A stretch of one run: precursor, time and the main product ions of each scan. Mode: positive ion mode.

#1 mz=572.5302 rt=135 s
# m/z	intensità
101.0635	7
128.0043	10
131.0007	9
134.0454	8
149.0121	25
167.0188	10
222.9817	8
233.0670	7
259.9352	7
272.8869	7
299.9306	7
323.1453	8
373.1649	7
380.9210	7
401.8629	10
498.4852	11
509.0894	8
516.4962	8
526.5113	100
527.0026	31
528.5012	8
529.0307	10
529.2947	7
531.5087	7
535.5095	16
536.0251	7
537.5103	12
565.9499	8

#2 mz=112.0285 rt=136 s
# m/z	intensità
79.0186	5
88.0032	5
88.0233	11
93.0220	19
97.0292	9
99.0205	16
100.0009	7
100.0155	6
100.0322	9
100.8595	5
101.0334	4
103.0234	4
106.0057	6
109.0379	2
112.0296	100

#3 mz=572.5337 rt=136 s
# m/z	intensità
131.0009	18
149.0119	24
164.9830	8
167.0250	10
194.0370	7
223.0478	7
225.0473	7
225.9894	8
331.8491	8
333.0536	7
342.9162	7
352.9142	8
362.9853	7
369.1076	7
451.4963	11
453.8753	7
459.8938	8
460.3819	7
526.5075	100
526.5730	7
527.0010	27
527.2707	11
528.5005	12
532.0043	7
535.5061	18
540.5169	7
545.9567	8
547.0025	7

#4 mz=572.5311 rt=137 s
# m/z	intensità
131.0007	31
142.0624	5
149.0137	18
167.0233	5
178.9380	5
182.9688	6
232.1573	6
247.9087	7
302.0801	5
347.0762	6
375.0588	6
395.4809	9
433.9826	4
442.9795	5
451.4847	5
460.4242	5
478.4967	5
523.5093	7
526.5065	100
527.0071	18
527.2471	6
528.5005	7
535.5021	10
541.0137	7
543.4945	6
546.0690	4
546.3170	4
553.7598	5

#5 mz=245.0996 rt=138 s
# m/z	intensità
104.0112	9
149.0055	11
167.0162	12
176.9614	12
180.9883	9
184.9915	7
187.0746	11
197.0104	9
198.9588	12
198.9894	17
218.1747	8
221.8935	10
222.8703	9
224.1025	12
229.0098	10
233.9004	13
234.0392	11
245.1002	100

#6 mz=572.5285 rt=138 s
# m/z	intensità
101.0734	7
131.0004	21
133.0879	11
142.0195	8
149.0146	45
164.9870	11
223.0479	8
226.9990	7
247.9262	12
310.8914	8
353.0117	12
378.2096	10
406.1465	11
415.2712	7
438.5249	8
440.5251	8
442.9838	8
453.9540	14
488.8117	8
496.9066	7
506.9370	8
526.4443	11
526.5047	100
527.0115	53
529.5079	8
532.0051	8
547.0183	11
568.3309	8

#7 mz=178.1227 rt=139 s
# m/z	intensità
101.0070	9
101.0711	10
107.0095	15
112.0260	12
116.9737	6
119.0491	8
120.0509	11
131.0034	12
132.9619	8
149.0105	5
149.0574	14
155.9701	10
158.9596	10
159.1127	9
166.9907	15
167.0188	20
173.0351	10
178.1247	100

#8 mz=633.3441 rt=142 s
# m/z	intensità
89.0600	15
133.0871	8
145.0193	5
151.0846	6
189.0406	5
250.1511	5
255.1273	5
277.0994	6
349.1887	7
372.2333	10
428.8584	5
433.8674	5
437.2314	6
449.8047	5
480.4168	6
481.2924	5
489.7155	5
498.0223	7
549.2573	5
584.9164	6
619.7463	6
622.3135	10
622.3599	6
622.8437	18
630.3299	33
630.8491	21
631.3589	9
633.3442	100

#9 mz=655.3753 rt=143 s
# m/z	intensità
89.0615	40
133.0850	100
177.1106	22
199.0938	27
243.1203	29
283.1798	35
347.9503	20
371.2383	27
375.2068	37
383.2167	20
415.2321	22
415.2602	26
498.4738	25
507.7631	22
525.2734	25
554.8633	21
617.8993	24
644.3645	99
644.8030	24
644.8689	74
645.3727	31
651.5307	27
652.2907	32
652.3518	97
652.7512	36
652.8499	84
652.8708	88
653.3465	77

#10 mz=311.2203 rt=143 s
# m/z	intensità
121.0285	8
131.0010	14
147.1128	10
153.1165	6
161.9586	10
188.9455	14
232.0887	5
235.0521	13
235.0918	12
241.0961	6
243.0102	13
243.1064	8
250.0703	7
255.0419	10
259.0215	9
266.9797	14
269.0256	11
270.9960	12
271.0391	7
290.0382	8
295.0313	15
309.1226	12
309.1702	8
309.2091	10
311.2201	100

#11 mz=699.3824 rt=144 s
# m/z	intensità
89.0611	12
111.0426	6
133.0876	9
134.0904	4
177.1104	6
201.1099	5
223.0513	3
347.1818	4
373.1961	4
408.1281	4
415.2517	3
437.2415	5
536.3282	4
547.2673	4
550.0571	3
610.3243	5
610.9907	4
683.4043	3
688.3855	8
688.8813	4
689.3965	5
696.3718	27
696.4437	3
696.6372	3
696.8995	30
697.3842	16
697.8792	6
699.3814	100

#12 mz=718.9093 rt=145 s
# m/z	intensità
87.0418	23
88.9936	19
89.0592	80
133.0829	42
175.0972	13
177.1170	18
178.1092	15
233.0655	13
375.2027	15
382.9630	14
391.1924	15
393.2134	16
395.2323	20
406.9437	15
437.2286	35
481.2616	22
541.0267	18
558.3212	13
634.9753	14
699.4344	19
710.4172	51
710.9083	38
711.4052	15
711.7991	15
715.7692	16
716.4449	20
717.3593	13
718.9098	100

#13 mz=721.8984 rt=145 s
# m/z	intensità
86.0961	7
89.0581	33
115.0404	5
133.0899	19
177.1124	15
194.0104	5
221.1364	7
245.1429	5
251.0936	5
340.1889	5
393.2061	6
414.7284	5
416.2628	6
437.2160	6
481.2747	6
482.2604	6
509.2489	5
525.2957	12
710.4093	8
710.9039	10
711.3961	9
718.1202	5
718.3881	29
718.9146	34
719.4056	13
719.4597	5
719.9182	17
721.8937	100

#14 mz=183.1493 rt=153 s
# m/z	intensità
97.9720	6
113.0208	8
113.9664	4
115.0353	4
115.0743	6
126.0271	5
131.9460	4
131.9751	3
137.9720	6
138.9232	6
140.9488	5
141.9610	10
148.0134	2
149.0623	7
151.0646	5
155.9703	5
156.1379	96
157.1395	11
159.9686	36
161.0987	11
165.0904	5
176.9791	4
177.9572	4
177.9807	8
178.0171	7
179.9800	3
183.1523	100

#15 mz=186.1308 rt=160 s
# m/z	intensità
84.9580	11
93.0348	10
97.9906	10
107.0512	9
117.9797	8
119.9540	9
127.0917	12
128.0671	8
128.0897	6
135.9933	15
139.0799	12
143.9985	7
145.1037	11
146.9731	8
163.0044	12
163.1159	100
163.9418	8
164.1111	34
165.1403	5
169.9734	10
170.0784	8
177.0160	7
181.1275	80
181.9513	8
183.0125	10

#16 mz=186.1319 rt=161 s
# m/z	intensità
75.0247	8
76.9989	5
93.0358	6
98.9598	8
99.0626	7
107.0517	9
114.9654	4
121.0558	6
125.0624	19
127.0525	10
127.0956	10
140.9945	4
145.1049	9
155.0499	9
163.1175	100
163.9402	5
165.1166	13
165.9836	5
168.9209	8
173.0760	7
179.9595	8
181.1152	19
181.9522	7
181.9668	7
182.1155	6
183.1232	13
183.2104	5
186.1310	60

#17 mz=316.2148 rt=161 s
# m/z	intensità
116.0709	10
123.9969	9
142.9508	13
144.0670	70
146.0669	8
149.0600	10
151.0403	7
158.0826	10
159.0830	9
188.9614	7
204.0858	36
205.0981	9
214.0359	11
214.8713	7
219.0351	12
223.0344	7
224.9269	7
225.0210	9
228.9777	8
237.1065	6
243.0076	7
256.0332	15
270.2135	19
276.9324	9
279.2305	9
281.1694	8
297.2088	7
316.2109	100

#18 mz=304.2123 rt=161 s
# m/z	intensità
85.0629	9
110.1039	9
113.0545	10
114.0574	10
140.1475	9
156.0533	8
192.0234	8
192.0854	33
193.0926	9
194.9879	11
206.9688	8
215.1306	9
218.0818	13
227.2009	7
236.9975	11
238.9734	10
239.0077	10
246.9878	14
247.0878	16
258.2066	14
261.0855	11
266.8309	9
276.2747	10
280.9604	9
283.0526	9
285.1060	10
286.1870	13
304.2143	100

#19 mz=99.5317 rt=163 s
# m/z	intensità
82.9973	26
86.9800	47
87.0052	86
88.0247	44
96.0064	100

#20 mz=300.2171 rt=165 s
# m/z	intensità
82.9483	1
83.0888	1
128.0704	36
130.0791	1
131.0031	1
142.0874	12
149.0117	1
163.0450	1
164.0318	1
169.1025	1
173.0796	1
188.0919	24
189.0934	3
189.1661	1
192.9389	1
205.0328	1
217.8671	1
218.9539	1
239.0415	1
239.1843	1
239.2323	1
253.9093	1
254.2141	6
255.2138	1
260.0546	1
261.1041	1
283.1449	1
300.2181	100

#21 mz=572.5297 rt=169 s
# m/z	intensità
131.0030	14
139.0813	8
149.0136	9
166.9842	9
184.9910	6
188.0037	7
238.9665	5
242.9485	6
258.9856	6
279.0149	5
288.9818	5
321.9281	8
340.9540	6
387.3917	6
444.9641	5
460.5021	5
516.9929	5
522.3442	6
526.5109	100
526.9691	6
527.0085	19
527.5089	11
527.9894	6
528.5051	5
536.0128	6
541.4959	6
544.9117	7
570.2924	6

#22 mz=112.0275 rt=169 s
# m/z	intensità
84.0131	7
84.8809	4
88.0218	16
89.9504	4
93.0196	13
97.0083	6
98.0199	8
99.0213	8
109.0348	8
112.0290	100

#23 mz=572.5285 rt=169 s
# m/z	intensità
112.9889	15
131.0083	10
138.0902	9
153.0806	16
179.0855	9
187.9989	10
195.1009	8
224.0903	11
224.9937	10
249.8925	8
360.9431	13
368.3677	10
440.9986	13
445.2287	11
507.5031	12
521.2507	10
526.0995	9
526.4225	10
526.5083	100
527.0173	13
528.4697	12
528.9710	10
550.9841	16
551.9819	11
553.2043	12
565.9324	12
565.9644	28
569.4224	15

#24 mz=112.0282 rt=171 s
# m/z	intensità
84.0134	5
86.9690	5
88.0264	17
93.0205	6
97.0082	13
97.0238	10
98.0104	5
99.0208	21
100.0331	7
103.0275	14
108.0254	6
109.0315	3
112.0272	100

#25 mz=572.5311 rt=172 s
# m/z	intensità
112.9894	13
130.9979	13
177.0154	15
187.9994	13
208.9616	12
216.1383	12
266.9226	15
303.1162	14
362.9093	13
365.0042	13
380.0586	12
388.8590	13
427.5037	13
450.9992	14
490.4699	16
525.0053	13
526.4127	14
526.4467	13
526.5110	100
527.0047	34
527.5267	13
528.0148	13
528.9886	13
535.5300	14
536.9976	16
543.9979	21
555.5229	12
563.8101	14

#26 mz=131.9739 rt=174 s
# m/z	intensità
86.0889	7
95.9729	6
97.9902	5
99.0210	6
103.0228	6
104.0063	5
112.0290	100
113.9624	5
118.9984	6
120.9969	6
121.0360	12
131.9766	24

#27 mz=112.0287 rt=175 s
# m/z	intensità
82.9792	4
84.0101	7
84.9736	11
88.0253	24
88.0581	5
89.0256	7
93.0217	29
97.0075	6
97.0267	44
99.0219	13
100.0322	15
112.0289	100

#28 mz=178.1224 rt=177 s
# m/z	intensità
101.0036	7
119.0500	21
130.9988	12
132.1031	10
133.0659	9
149.0107	21
150.0190	6
167.0240	27
172.9536	5
178.1235	100

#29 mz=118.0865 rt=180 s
# m/z	intensità
113.9535	7
118.0872	100

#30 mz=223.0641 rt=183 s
# m/z	intensità
141.0483	9
149.0164	7
149.0956	8
150.8705	8
153.9844	8
156.0182	10
163.0405	4
164.0395	7
167.0137	5
172.9751	7
177.9577	4
182.9528	10
182.9803	5
187.0213	11
194.9943	8
196.1257	3
206.9734	5
207.0623	9
209.0166	14
209.9989	9
223.0632	100

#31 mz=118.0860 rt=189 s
# m/z	intensità
115.4985	12
118.0864	100

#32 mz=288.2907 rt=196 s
# m/z	intensità
75.0267	5
81.0342	7
117.9957	9
125.1274	5
131.0019	7
133.0648	6
136.9987	5
140.0680	6
142.9604	7
176.8983	8
178.0411	5
194.8430	6
212.9166	7
224.1175	7
226.9888	5
227.2000	11
230.1573	4
233.0766	7
246.0853	9
262.9364	6
264.9303	8
271.1510	5
282.9990	7
286.1895	5
288.2908	100

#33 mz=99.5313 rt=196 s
# m/z	intensità
79.0183	62
87.0035	100
95.0053	55
95.9955	59
96.0119	86
97.0270	36

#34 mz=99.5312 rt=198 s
# m/z	intensità
88.0072	35
90.0085	38
96.0093	100
96.0516	37
97.0294	29

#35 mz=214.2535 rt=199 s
# m/z	intensità
91.0631	7
101.0054	9
112.0281	11
125.9926	14
131.9299	9
143.0139	7
149.9398	10
159.0084	12
171.9954	9
172.9606	6
178.9999	6
186.1051	7
192.9643	5
203.0481	9
214.2542	100

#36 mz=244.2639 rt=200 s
# m/z	intensità
149.0181	4
160.1114	4
178.8053	3
197.9925	4
204.0759	5
204.9811	3
207.8197	2
220.9790	3
222.1334	7
241.0223	5
244.2656	100

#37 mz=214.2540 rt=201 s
# m/z	intensità
100.9949	14
125.9849	20
131.9274	33
143.9992	15
145.0196	20
149.9366	7
151.9385	16
166.9801	18
172.9632	8
173.9189	9
183.1722	16
185.0189	11
189.9662	20
190.9517	14
214.2531	100

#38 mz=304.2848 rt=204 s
# m/z	intensità
85.0976	2
98.0987	2
118.0882	2
120.0883	1
152.9961	2
171.0070	1
184.9909	2
189.0435	1
191.0364	2
209.0112	2
210.9551	1
224.9373	1
225.2292	2
226.9131	1
226.9344	1
241.0152	1
244.9462	1
247.0820	1
256.2649	14
256.9462	1
257.2629	2
263.0080	2
281.0026	1
283.0010	1
286.2718	1
292.0177	1
302.2775	4
304.2858	100

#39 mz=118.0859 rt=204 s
# m/z	intensità
98.9755	5
118.0867	100

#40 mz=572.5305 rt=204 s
# m/z	intensità
131.0051	7
135.0020	8
149.0064	6
165.9885	9
166.9904	6
167.0214	5
192.9680	5
228.9335	6
239.9644	5
255.9834	5
258.8991	7
273.1022	5
296.9703	5
319.8186	7
349.9321	7
352.9779	11
360.9761	5
368.9484	8
433.0121	6
453.9728	11
478.4919	5
526.4521	5
526.5064	100
526.9891	6
527.0202	13
529.0110	8
543.4878	5
553.4277	5

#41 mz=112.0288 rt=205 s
# m/z	intensità
78.9727	8
79.0207	14
87.9300	19
88.0244	35
93.0195	8
97.0120	22
97.0284	28
97.0635	5
99.0189	15
109.0405	9
110.0248	10
112.0283	100

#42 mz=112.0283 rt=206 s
# m/z	intensità
88.0232	25
88.0698	5
89.0239	5
91.0267	4
93.0202	19
97.0286	9
98.0064	6
99.0196	2
100.0332	3
106.0147	6
109.0188	8
110.0247	5
112.0285	100

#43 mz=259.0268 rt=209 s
# m/z	intensità
82.9439	4
131.0088	7
133.1021	3
149.0081	17
149.1030	5
151.0969	4
166.9792	13
167.0209	14
176.0867	5
184.9613	10
184.9894	43
186.9856	11
195.0270	5
202.9979	13
203.9925	4
204.9971	4
209.0363	5
218.7519	5
223.0517	100
224.0518	5
255.1134	5
259.0244	36

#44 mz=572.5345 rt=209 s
# m/z	intensità
100.9883	8
149.0150	12
152.9834	8
211.0563	7
242.1439	11
249.9469	7
260.8140	7
309.2569	13
360.9644	7
372.9238	7
378.0750	8
421.8604	9
427.7351	8
486.0703	7
499.1921	7
501.9729	9
520.9988	9
524.9399	11
526.4455	8
526.5095	100
527.0120	25
528.0152	9
535.4986	8
536.5244	7
540.5099	8
563.4432	8
567.3110	10
570.8646	8

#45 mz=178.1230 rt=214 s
# m/z	intensità
98.9857	7
101.0737	6
112.9979	8
134.9595	5
137.0029	5
141.0055	11
146.9592	6
149.0158	12
150.0190	5
165.9655	7
167.0192	12
178.1241	100

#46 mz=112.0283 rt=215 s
# m/z	intensità
79.0115	10
84.0151	10
88.0241	46
90.9218	4
93.0220	42
97.0240	8
98.0076	16
99.0180	11
99.8846	3
100.0314	12
109.0363	33
112.0283	100

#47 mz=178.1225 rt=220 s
# m/z	intensità
80.9509	14
101.0078	14
128.9500	9
131.0034	16
137.0170	10
148.0570	11
149.0121	37
162.0490	9
167.0250	23
170.0378	20
178.1265	100

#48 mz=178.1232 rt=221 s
# m/z	intensità
116.9730	10
131.0039	25
134.9738	12
136.0388	5
137.0930	6
149.0104	30
152.0219	7
155.9734	7
158.9572	9
159.0059	10
167.0211	22
178.1247	100

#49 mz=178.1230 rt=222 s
# m/z	intensità
91.0411	10
116.9850	7
119.0453	16
121.1031	9
134.9587	6
137.9676	8
140.9952	4
141.0230	7
141.0676	8
149.0201	7
150.0232	6
166.9968	9
167.0232	7
169.0273	7
171.9515	8
173.0429	5
178.1236	100

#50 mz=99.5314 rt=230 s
# m/z	intensità
81.9587	24
87.0034	100
88.0040	34
88.0218	17
90.9506	27
96.0103	94

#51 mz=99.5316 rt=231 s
# m/z	intensità
87.0038	100
88.0077	24
96.0102	73
97.0094	25
97.0274	56

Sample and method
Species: Mus musculus
MS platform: Bruker impact HD (Q-TOF)
This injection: time: embryonic day 15.5
Study: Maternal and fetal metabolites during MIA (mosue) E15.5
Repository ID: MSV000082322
